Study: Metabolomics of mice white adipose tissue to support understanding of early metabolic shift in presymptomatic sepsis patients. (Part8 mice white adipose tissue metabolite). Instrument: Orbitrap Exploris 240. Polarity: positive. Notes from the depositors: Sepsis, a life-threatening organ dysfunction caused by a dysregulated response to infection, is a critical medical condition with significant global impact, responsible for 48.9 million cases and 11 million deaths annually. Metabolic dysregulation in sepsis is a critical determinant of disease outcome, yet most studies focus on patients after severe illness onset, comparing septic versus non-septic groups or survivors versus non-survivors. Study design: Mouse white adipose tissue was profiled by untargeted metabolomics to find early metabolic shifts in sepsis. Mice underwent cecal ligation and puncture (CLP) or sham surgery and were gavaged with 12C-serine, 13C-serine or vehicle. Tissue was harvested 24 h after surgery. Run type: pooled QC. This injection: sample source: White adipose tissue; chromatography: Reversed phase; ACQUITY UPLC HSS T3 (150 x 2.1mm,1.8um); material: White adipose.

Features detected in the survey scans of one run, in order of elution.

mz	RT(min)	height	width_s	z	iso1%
294.181	4.75	2.5e5	3	-	-
251.106	4.75	1.7e5	3	-	-
374.240	4.75	9.9e4	3	-	-
362.220	4.75	7.9e4	3	-	-
271.140	4.76	1.4e5	2	-	-
172.170	4.76	9.3e4	6	-	-
267.134	4.77	6.7e5	3	-	-
348.070	4.77	1.1e5	2	-	-
89.071	4.77	7.5e4	146	-	-
265.182	4.78	1.1e5	3	-	-
230.175	4.78	1.0e5	3	-	-
127.050	4.79	3.6e5	4	-	-
323.064	4.79	3.2e5	3	-	-
166.072	4.79	3.1e5	3	-	-
225.087	4.79	2.3e5	3	-	-
253.067	4.79	1.7e5	4	-	-
300.084	4.79	1.5e5	3	-	-
340.090	4.79	1.2e5	3	-	-
225.027	4.79	1.1e5	3	-	-
303.145	4.79	8.9e4	4	-	-
422.989	4.79	7.4e4	3	-	-
339.059	4.81	8.1e5	3	1	11
97.028	4.81	1.6e5	3	-	-
81.033	4.81	8.7e4	3	-	-
227.032	4.81	7.2e4	3	-	-
229.155	4.82	4.4e5	3	-	-
242.114	4.82	3.7e5	3	-	-
236.128	4.82	3.3e5	12	1	16
217.068	4.82	9.4e4	13	-	-
72.044	4.82	8.1e4	50	-	-
288.203	4.83	5.2e5	4	1	14
156.138	4.84	5.2e5	3	-	-
276.144	4.84	3.1e5	2	-	-
416.262	4.85	1.7e5	3	-	-
121.065	4.85	1.5e5	3	-	-
386.113	4.85	1.3e5	2	-	-
261.090	4.85	9.3e4	4	-	-
279.101	4.85	7.5e4	4	-	-
252.159	4.87	9.4e5	10	1	15
222.656	4.87	8.4e4	2	-	-
177.076	4.87	7.6e4	12	-	-
69.045	4.88	3.6e5	4	-	-
205.118	4.88	2.0e5	3	-	-
387.089	4.88	1.5e5	3	-	-
212.206	4.88	1.3e5	4	2	30
172.133	4.89	1.3e5	4	-	-
196.097	4.90	2.5e5	3	-	-
331.198	4.90	1.3e5	3	-	-
345.224	4.90	7.2e4	2	-	-
435.202	4.91	2.0e5	3	-	-
359.240	4.91	1.6e5	3	-	-
261.144	4.93	3.5e5	3	-	-
251.064	4.93	1.5e5	3	-	-
165.041	4.93	1.5e5	3	-	-
113.035	4.93	8.7e4	3	-	-
132.958	4.94	8.6e5	37	-	-
154.050	4.94	4.0e5	3	-	-
238.144	4.94	2.9e5	14	-	-
175.048	4.94	2.3e5	3	-	-
69.045	4.95	3.9e5	7	-	-
253.118	4.95	2.9e5	3	-	-
117.055	4.95	1.4e5	18	-	-
482.236	4.97	1.2e5	2	-	-
178.123	4.97	1.2e5	12	1	12
176.092	4.97	9.8e4	3	-	-
131.070	4.99	2.1e5	4	-	-
86.096	5.00	5.1e5	4	-	-
385.129	5.00	2.8e5	3	-	-
478.108	5.00	2.6e5	3	-	-
239.103	5.00	1.6e5	3	-	-
322.107	5.01	3.4e5	3	-	-
246.206	5.01	2.4e5	3	-	-
126.066	5.01	2.2e5	3	-	-
336.096	5.01	9.3e4	3	-	-
247.111	5.02	8.8e5	3	1	10
431.141	5.02	2.7e5	2	-	-
340.198	5.02	1.1e5	3	-	-
436.272	5.03	2.7e5	3	-	-
257.113	5.03	1.3e5	2	-	-
261.144	5.04	6.1e5	3	1	9
359.240	5.04	2.4e5	3	-	-
322.187	5.06	7.3e5	3	-	-
153.066	5.06	5.7e5	3	-	-
138.043	5.06	5.1e5	3	-	-
599.090	5.06	4.7e5	3	1	26
369.013	5.06	3.3e5	3	-	-
313.125	5.06	2.5e5	3	-	-
315.679	5.06	1.2e5	3	-	-
159.028	5.06	8.5e4	4	-	-
362.086	5.07	9.1e5	3	1	16
310.176	5.07	3.1e5	6	1	19
417.246	5.07	2.9e5	4	1	21
375.235	5.07	1.2e5	4	-	-
165.031	5.07	1.1e5	3	-	-
489.664	5.07	1.0e5	3	-	-
348.036	5.08	1.4e5	3	-	-
345.224	5.08	1.2e5	3	-	-
201.123	5.08	9.4e4	5	-	-
114.066	5.08	8.2e4	112	-	-
245.100	5.09	4.4e5	15	1	11
307.122	5.09	4.3e5	3	-	-
402.246	5.09	2.6e5	3	-	-
314.091	5.09	1.8e5	2	-	-
274.176	5.09	1.0e5	3	-	-
359.265	5.10	1.4e5	3	-	-
269.113	5.10	1.2e5	4	-	-
466.241	5.10	1.2e5	3	-	-
199.180	5.11	3.8e5	8	1	11
306.081	5.11	3.1e5	3	-	-
246.206	5.11	1.8e5	2	-	-
527.678	5.13	1.8e5	3	3	77
189.123	5.13	1.5e5	3	-	-
331.234	5.13	8.2e4	3	-	-
203.139	5.14	8.1e5	3	1	9
271.075	5.14	7.5e5	4	1	14
86.096	5.14	2.7e5	4	-	-
181.064	5.15	4.6e5	3	-	-
69.045	5.15	3.8e5	8	-	-
173.078	5.15	3.4e5	3	-	-
311.127	5.15	3.3e5	3	-	-
168.123	5.15	2.7e5	3	-	-
133.086	5.15	2.6e5	3	-	-
348.070	5.15	2.3e5	3	-	-
280.129	5.15	1.8e5	3	-	-
187.144	5.15	1.3e5	3	-	-
293.115	5.15	8.5e4	7	-	-
346.091	5.16	1.7e5	2	-	-
296.124	5.16	1.1e5	3	-	-
485.236	5.17	9.5e4	3	-	-
159.028	5.18	5.6e5	3	-	-
567.101	5.18	4.9e5	2	-	-
138.043	5.18	2.7e5	3	-	-
332.042	5.18	1.7e5	3	-	-
297.130	5.18	1.3e5	3	-	-
90.055	5.18	1.0e5	5	-	-
334.040	5.18	9.8e4	3	-	-
114.055	5.18	7.8e4	18	-	-
243.183	5.19	8.4e5	3	2	31
69.045	5.19	3.7e5	4	-	-
485.359	5.19	3.7e5	3	1	21
236.128	5.19	3.2e5	9	1	12
253.118	5.19	2.6e5	3	-	-
487.299	5.19	1.4e5	3	-	-
460.277	5.19	9.1e4	3	2	33
99.044	5.21	4.6e5	3	-	-
334.690	5.21	2.1e5	3	-	-
619.004	5.21	9.5e4	3	3	75
362.086	5.22	8.1e5	3	-	-
244.191	5.22	7.1e5	3	-	-
451.026	5.22	2.6e5	3	2	57
451.276	5.22	2.6e5	3	-	-
253.148	5.22	1.4e5	3	-	-
310.140	5.23	4.5e5	3	-	-
373.185	5.23	4.2e5	3	2	34
331.234	5.23	1.5e5	4	-	-
86.096	5.24	2.4e5	3	-	-
159.013	5.24	1.1e5	111	-	-
211.106	5.24	8.8e4	3	-	-
605.704	5.24	8.8e4	3	3	98
609.704	5.24	7.8e4	3	3	86
306.060	5.25	5.3e5	3	-	-
153.054	5.25	3.8e5	3	-	-
153.041	5.25	3.6e5	3	-	-
135.030	5.25	1.8e5	3	-	-
347.052	5.25	1.7e5	3	-	-
380.185	5.25	9.7e4	3	-	-
174.128	5.25	8.9e4	245	-	-
110.035	5.25	8.3e4	3	-	-
177.102	5.25	7.4e4	3	-	-
160.076	5.26	4.6e5	3	1	13
219.134	5.26	2.1e5	3	-	-
625.381	5.26	1.6e5	2	-	-
563.222	5.27	8.9e5	3	1	30
165.031	5.27	3.0e5	8	-	-
260.160	5.27	2.1e5	3	-	-
625.131	5.27	1.8e5	3	-	-
283.112	5.27	1.7e5	3	-	-
455.749	5.27	1.2e5	3	-	-
624.880	5.27	1.0e5	3	-	-
171.113	5.27	8.3e4	3	-	-
359.240	5.29	3.2e5	3	1	21
462.269	5.29	2.9e5	3	2	52
149.081	5.29	9.7e4	37	-	-
253.118	5.30	4.6e5	3	-	-
240.102	5.30	1.4e5	3	-	-
240.144	5.30	1.2e5	22	-	-
132.102	5.31	7.5e5	3	-	-
72.081	5.31	6.2e5	3	-	-
235.111	5.31	1.3e5	3	-	-
372.206	5.31	1.3e5	3	-	-
488.283	5.32	1.4e5	3	-	-
367.150	5.32	1.3e5	3	-	-
192.138	5.33	9.4e5	4	1	14
419.002	5.33	1.8e5	3	2	52
419.252	5.33	1.7e5	3	-	-
576.306	5.33	1.5e5	3	3	95
209.092	5.33	1.2e5	3	-	-
836.998	5.33	1.1e5	3	2	97
301.679	5.33	9.9e4	3	-	-
122.096	5.33	9.5e4	8	-	-
